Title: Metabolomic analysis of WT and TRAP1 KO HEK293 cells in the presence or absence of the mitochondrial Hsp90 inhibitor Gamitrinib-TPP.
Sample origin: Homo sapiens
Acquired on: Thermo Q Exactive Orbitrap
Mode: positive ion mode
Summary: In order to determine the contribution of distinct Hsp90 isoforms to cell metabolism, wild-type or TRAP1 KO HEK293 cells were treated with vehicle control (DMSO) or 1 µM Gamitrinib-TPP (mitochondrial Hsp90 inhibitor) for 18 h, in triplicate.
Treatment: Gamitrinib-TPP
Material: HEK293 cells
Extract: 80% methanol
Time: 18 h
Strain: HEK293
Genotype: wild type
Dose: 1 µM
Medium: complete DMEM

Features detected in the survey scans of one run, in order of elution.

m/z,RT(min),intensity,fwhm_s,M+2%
245.186,3.12,1.0e5,5,-
266.173,3.12,9.3e4,5,-
225.135,3.12,8.9e4,7,-
236.095,3.12,3.1e4,5,-
133.086,3.12,2.4e4,11,-
268.142,3.12,2.1e4,7,-
204.138,3.12,1.7e4,7,-
169.134,3.14,5.8e4,8,-
265.155,3.14,2.0e4,7,-
158.964,3.16,8.2e4,12,-
288.217,3.16,8.1e4,7,-
153.063,3.16,3.3e4,7,-
450.321,3.16,2.8e4,9,-
230.175,3.16,2.7e4,9,-
212.165,3.16,2.2e4,9,-
130.061,3.16,1.9e4,72,-
124.082,3.16,1.8e4,8,-
432.311,3.16,1.7e4,9,-
175.034,3.18,1.8e5,37,-
199.991,3.18,1.2e5,14,-
125.084,3.18,3.6e4,9,-
241.017,3.18,3.0e4,13,-
181.015,3.25,1.8e4,24,-
464.181,3.27,2.0e5,48,5
147.053,3.29,2.8e4,22,-
104.107,3.31,2.6e4,99,-
181.108,3.34,5.6e4,25,-
100.112,3.36,8.2e4,90,-
216.061,3.38,4.9e4,38,-
257.037,3.38,1.9e4,36,-
191.008,3.42,2.9e4,38,-
215.027,3.42,2.2e4,40,-
120.048,3.45,5.9e4,21,-
81.017,3.45,4.9e4,23,-
274.201,3.45,1.6e4,36,-
204.123,3.47,6.3e4,42,-
146.060,3.47,2.1e4,29,-
80.025,3.49,2.3e4,23,-
137.065,3.49,1.7e4,79,-
124.052,3.58,2.5e4,19,-
176.074,3.60,2.1e4,45,-
123.060,3.60,2.0e4,21,-
123.051,3.62,2.2e4,17,-
161.092,3.71,7.0e4,27,-
100.039,3.78,6.9e4,242,-
165.925,3.80,2.1e4,90,-
237.134,3.84,2.6e4,27,-
139.098,3.93,2.6e4,24,-
104.992,3.96,2.2e5,184,-
168.090,3.96,3.1e4,25,-
123.941,3.96,2.1e4,224,-
197.103,4.00,3.5e4,23,-
121.974,4.04,1.7e4,132,-
203.183,4.07,2.5e4,49,-
260.186,4.09,6.5e4,42,-
302.196,4.24,5.2e4,39,-
263.096,4.26,2.0e5,27,-
127.061,4.33,5.4e4,119,-
415.001,4.33,4.7e4,26,-
151.073,4.33,4.1e4,21,-
170.093,4.33,3.0e4,19,-
139.061,4.33,2.9e4,155,-
153.052,4.33,2.9e4,19,-
150.078,4.33,2.9e4,31,-
170.067,4.33,2.7e4,15,-
108.056,4.33,2.7e4,76,-
456.986,4.33,2.6e4,26,-
149.082,4.33,2.6e4,31,-
98.071,4.33,2.4e4,78,-
85.051,4.33,1.9e4,118,-
129.041,4.33,1.9e4,63,-
128.045,4.33,1.9e4,59,-
127.073,4.35,2.3e5,65,-
170.073,4.35,1.4e5,18,-
151.061,4.35,7.2e4,12,-
134.071,4.35,1.9e4,45,-
171.078,4.37,8.3e4,22,-
192.063,4.37,4.4e4,21,-
274.055,4.37,3.8e4,18,-
85.040,4.37,1.7e4,256,-
399.027,4.39,1.9e5,25,-
124.076,4.39,1.1e5,21,-
213.092,4.39,1.0e5,23,-
141.091,4.39,2.2e4,178,-
197.081,4.39,1.9e4,18,-
153.077,4.39,1.7e4,82,-
80.037,4.39,1.7e4,299,-
283.122,4.41,2.5e5,23,4
440.054,4.41,4.2e4,21,-
193.097,4.41,3.7e4,22,-
753.083,4.41,1.8e4,15,-
170.072,4.44,6.1e4,21,-
196.078,4.46,1.8e5,21,-
170.087,4.46,1.3e5,23,-
355.063,4.46,9.3e4,21,-
195.081,4.46,4.8e4,19,-
400.030,4.46,4.0e4,27,-
190.053,4.46,3.1e4,27,-
484.004,4.46,2.5e4,22,-
170.074,4.50,1.2e5,13,-
208.064,4.52,1.2e5,29,-
151.061,4.54,7.1e4,11,-
161.018,4.56,7.2e4,21,-
225.135,4.59,4.3e4,196,-
202.045,4.59,2.3e4,22,-
93.045,4.59,1.7e4,290,-
150.055,4.61,1.2e5,22,-
169.069,4.65,3.3e4,20,-
180.088,4.65,1.7e4,24,-
244.191,4.70,3.0e4,106,-
192.069,4.72,1.8e4,25,-
247.167,4.74,2.5e5,199,-
147.053,4.76,3.0e4,117,-
212.059,4.81,1.9e4,20,-
162.058,4.85,4.9e4,21,-
88.087,4.85,1.7e4,91,-
374.171,4.88,2.6e4,78,-
268.152,4.97,3.2e4,23,-
217.986,5.08,5.1e4,19,-
180.102,5.12,4.2e4,30,-
206.118,5.12,2.3e4,23,-
118.123,5.14,1.7e4,40,-
86.024,5.19,4.6e4,246,-
215.970,5.26,3.3e4,20,-
244.154,5.30,4.7e4,21,-
240.102,5.35,7.6e4,17,-
150.113,5.41,1.2e5,15,-
174.055,5.41,3.5e4,17,-
236.033,5.44,7.7e4,19,-
251.077,5.44,4.6e4,17,-
273.059,5.46,2.0e4,20,-
207.081,5.50,2.0e4,15,-
224.029,5.52,2.8e4,15,-
268.104,5.57,8.0e4,19,-
254.136,5.59,1.5e5,17,-
233.152,5.59,4.5e4,19,-
173.081,5.59,3.0e4,16,-
85.028,5.59,2.5e4,16,-
190.050,5.61,2.0e4,13,-
137.059,5.74,2.2e4,19,-
182.190,5.74,1.8e4,116,-
147.959,5.81,2.3e4,141,-
258.108,5.81,1.7e4,16,-
148.043,5.88,5.1e4,15,-
229.155,5.90,2.4e4,17,-
114.062,5.92,3.5e4,8,-
114.061,5.92,2.2e4,11,-
114.063,5.97,3.5e4,13,-
250.128,5.97,2.1e4,16,-
228.123,5.97,2.1e4,17,-
158.030,5.97,1.9e4,16,-
115.063,5.99,1.0e5,15,-
152.022,5.99,9.1e4,16,-
172.119,5.99,3.6e4,15,-
207.081,5.99,2.5e4,17,-
86.071,5.99,2.1e4,16,-
615.283,5.99,1.7e4,34,-
166.072,6.03,1.0e5,21,-
177.075,6.03,7.7e4,16,-
249.107,6.03,1.6e4,9,-
114.073,6.06,1.9e4,15,-
267.109,6.12,4.7e4,19,-
609.253,6.12,2.3e4,32,-
225.029,6.12,1.7e4,117,-
197.128,6.14,3.7e4,17,-
162.112,6.17,2.1e4,17,-
115.087,6.21,5.7e4,22,-
189.970,6.21,2.9e4,134,-
609.755,6.25,2.0e4,22,-
139.050,6.28,1.5e5,18,-
204.994,6.28,3.1e4,66,-
78.956,6.28,2.9e4,133,-
610.261,6.30,3.1e4,16,-
232.049,6.30,1.8e4,16,-
242.113,6.32,4.8e4,14,-
218.121,6.32,2.8e4,14,-
304.899,6.32,2.7e4,86,-
444.894,6.32,2.5e4,101,-
159.065,6.34,6.1e4,17,-
85.028,6.34,5.0e4,8,-
152.071,6.34,4.4e4,21,-
304.008,6.34,3.5e4,54,-
288.030,6.34,3.3e4,20,-
175.045,6.34,2.9e4,16,-
323.909,6.34,2.5e4,63,-
197.027,6.34,2.3e4,9,-
94.045,6.34,2.0e4,104,-
316.080,6.34,1.8e4,81,-
263.031,6.34,1.7e4,58,-
233.113,6.36,1.4e5,16,-
216.072,6.36,2.2e4,16,-
164.143,6.36,1.9e4,64,-
181.047,6.36,1.8e4,14,-
380.869,6.36,1.7e4,141,-
352.968,6.36,1.7e4,62,-
189.123,6.38,3.6e4,18,-
189.073,6.38,3.4e4,17,-
296.918,6.38,1.7e4,78,-
218.128,6.41,1.3e5,16,-
219.136,6.41,8.8e4,14,-
